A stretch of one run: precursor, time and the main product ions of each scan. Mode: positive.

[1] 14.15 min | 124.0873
<pre>
- 124.0871:100
- 124.0359:1
- 123.0919:11
</pre>

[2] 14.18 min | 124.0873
<pre>
- 124.0875:100
- 107.0609:4
</pre>

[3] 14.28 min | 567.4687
<pre>
- 567.4720:100
- 565.4782:4
- 565.3671:4
- 550.5639:3
- 548.5329:3
- 511.3948:5
- 451.8328:3
- 371.0869:3
- 329.1024:3
- 282.2883:8
- 263.2262:3
- 125.0992:3
- 123.1155:3
- 95.0887:4
</pre>

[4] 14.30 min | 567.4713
<pre>
- 567.4719:100
- 565.4551:12
- 549.5549:5
- 548.5484:7
- 546.5109:3
- 499.2997:4
- 495.3651:7
- 424.3876:3
- 362.2358:2
- 354.0766:3
- 309.3303:3
- 246.2343:3
- 162.1037:4
- 85.0641:4
</pre>

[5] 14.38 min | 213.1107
<pre>
- 213.1138:100
- 174.0983:11
- 126.0960:17
</pre>

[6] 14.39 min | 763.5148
<pre>
- 763.5214:6
- 756.8625:2
- 444.1381:2
- 438.7985:2
- 438.2950:2
- 102.1283:4
- 102.0750:5
- 101.0711:100
</pre>

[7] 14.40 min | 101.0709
<pre>
- 101.0711:100
- 84.0458:6
</pre>

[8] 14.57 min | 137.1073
<pre>
- 137.1077:100
- 97.0782:25
</pre>

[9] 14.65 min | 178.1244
<pre>
- 178.1250:100
- 160.0850:3
- 159.0903:2
- 148.1012:3
- 137.0930:5
- 119.0484:10
- 109.0758:2
- 95.0616:3
</pre>

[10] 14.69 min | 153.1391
<pre>
- 153.1386:100
- 136.0415:3
</pre>

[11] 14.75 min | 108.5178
<pre>
- 100.0121:54
- 97.0080:21
- 96.0095:100
- 89.0005:30
- 87.0783:16
- 87.0033:68
- 82.9959:27
</pre>

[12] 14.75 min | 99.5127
<pre>
- 98.0084:18
- 97.0105:100
- 96.0123:33
- 88.0081:33
- 87.0041:80
</pre>

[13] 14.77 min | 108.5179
<pre>
- 106.0173:9
- 105.0149:28
- 99.0068:12
- 98.0157:16
- 97.0113:15
- 96.0083:57
- 95.0103:9
- 89.0018:8
- 87.0899:11
- 87.0044:100
- 86.0060:9
</pre>

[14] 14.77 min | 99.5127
<pre>
- 98.0064:19
- 97.0111:100
- 96.0069:9
- 91.0154:4
- 88.0043:14
- 87.0040:14
- 86.9133:14
</pre>

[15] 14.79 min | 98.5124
<pre>
- 97.0070:36
- 96.9136:14
- 96.0101:73
- 95.1204:8
- 95.1076:5
- 95.0810:4
- 94.9383:9
- 91.9230:19
- 91.0096:12
- 88.0030:21
- 87.0045:100
- 86.0065:9
- 77.9982:11
</pre>

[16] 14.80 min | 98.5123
<pre>
- 96.0094:86
- 95.0072:6
- 90.9488:8
- 88.0035:7
- 87.0051:100
- 86.0041:5
- 77.9977:15
</pre>

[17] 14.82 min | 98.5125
<pre>
- 97.0112:6
- 96.0097:95
- 95.0103:3
- 90.9485:8
- 87.0039:100
- 86.9386:3
- 86.0064:3
- 77.9980:8
</pre>

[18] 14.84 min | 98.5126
<pre>
- 96.0095:92
- 95.0122:9
- 90.9478:5
- 90.0075:2
- 88.0049:2
- 87.0044:100
- 86.0067:10
- 77.9997:6
</pre>

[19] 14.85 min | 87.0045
<pre>
- 87.0050:100
- 78.0007:34
- 77.0038:40
</pre>

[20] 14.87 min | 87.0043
<pre>
- 87.0053:100
- 77.0006:33
- 76.9887:18
</pre>

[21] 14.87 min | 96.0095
<pre>
- 94.0121:24
- 86.9813:10
- 86.0052:100
</pre>

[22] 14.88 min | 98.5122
<pre>
- 97.0103:7
- 96.0096:100
- 95.0114:9
- 90.9474:8
- 87.0044:84
- 86.0067:6
- 77.9992:5
</pre>

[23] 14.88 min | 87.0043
<pre>
- 87.0029:100
- 84.8516:8
- 84.4823:16
- 77.0018:15
</pre>

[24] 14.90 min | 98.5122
<pre>
- 97.0092:11
- 96.0098:100
- 95.0116:6
- 90.9481:6
- 88.0035:4
- 87.0042:88
- 86.0060:6
- 77.9989:6
</pre>

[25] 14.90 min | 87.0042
<pre>
- 87.0049:100
- 85.0056:12
- 82.9959:17
- 77.0012:17
</pre>

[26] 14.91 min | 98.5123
<pre>
- 97.0107:7
- 96.0096:90
- 95.0114:5
- 90.9478:6
- 88.0056:3
- 87.0045:100
- 86.0070:6
- 78.0002:5
</pre>

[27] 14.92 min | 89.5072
<pre>
- 88.0051:3
- 87.0042:100
- 86.0061:8
- 77.9992:7
</pre>

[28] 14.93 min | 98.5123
<pre>
- 97.0111:6
- 96.0097:95
- 95.0114:6
- 90.9471:4
- 88.0049:2
- 87.0044:100
- 86.0066:7
- 77.9992:7
</pre>

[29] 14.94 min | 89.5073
<pre>
- 87.0042:100
- 86.0060:10
- 77.9989:6
</pre>

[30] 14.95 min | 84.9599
<pre>
- 84.9587:100
- 81.1380:10
</pre>

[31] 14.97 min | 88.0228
<pre>
- 88.0242:55
- 86.0952:10
- 86.0067:65
- 82.9961:6
- 79.0191:8
- 77.9993:100
- 77.0014:13
- 76.9873:6
- 76.9327:12
</pre>

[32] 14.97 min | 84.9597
<pre>
- 84.9601:100
- 82.0147:13
- 81.9377:7
- 74.9371:8
</pre>

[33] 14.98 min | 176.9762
<pre>
- 175.1213:12
- 161.9782:11
- 159.9709:37
- 153.9561:12
- 141.9593:40
- 136.9545:12
- 131.9757:33
- 125.9899:12
- 125.9648:12
- 114.9701:15
- 102.9702:17
- 97.9702:21
- 90.9497:19
- 84.9610:100
</pre>

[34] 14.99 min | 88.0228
<pre>
- 88.0239:59
- 86.0084:100
- 82.9952:24
- 79.0179:16
- 77.9981:78
- 76.9989:13
- 74.9386:21
</pre>

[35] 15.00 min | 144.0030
<pre>
- 141.9595:10
- 136.9519:18
- 132.9764:14
- 131.9753:59
- 121.9669:25
- 118.9689:12
- 118.9447:14
- 116.9756:8
- 115.9787:28
- 114.9662:10
- 113.9639:69
- 97.9691:100
- 90.9480:16
- 84.9605:48
</pre>

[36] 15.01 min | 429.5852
<pre>
- 427.2203:39
- 426.7475:42
- 423.7948:37
- 314.1174:35
- 305.1559:42
- 277.1443:100
- 267.1278:49
- 183.1490:51
- 160.0442:69
- 129.1038:55
- 115.0887:36
- 110.0722:77
- 86.0965:83
- 84.0805:86
</pre>

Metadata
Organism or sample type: Mus musculus
Mass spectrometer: maXis
Preparation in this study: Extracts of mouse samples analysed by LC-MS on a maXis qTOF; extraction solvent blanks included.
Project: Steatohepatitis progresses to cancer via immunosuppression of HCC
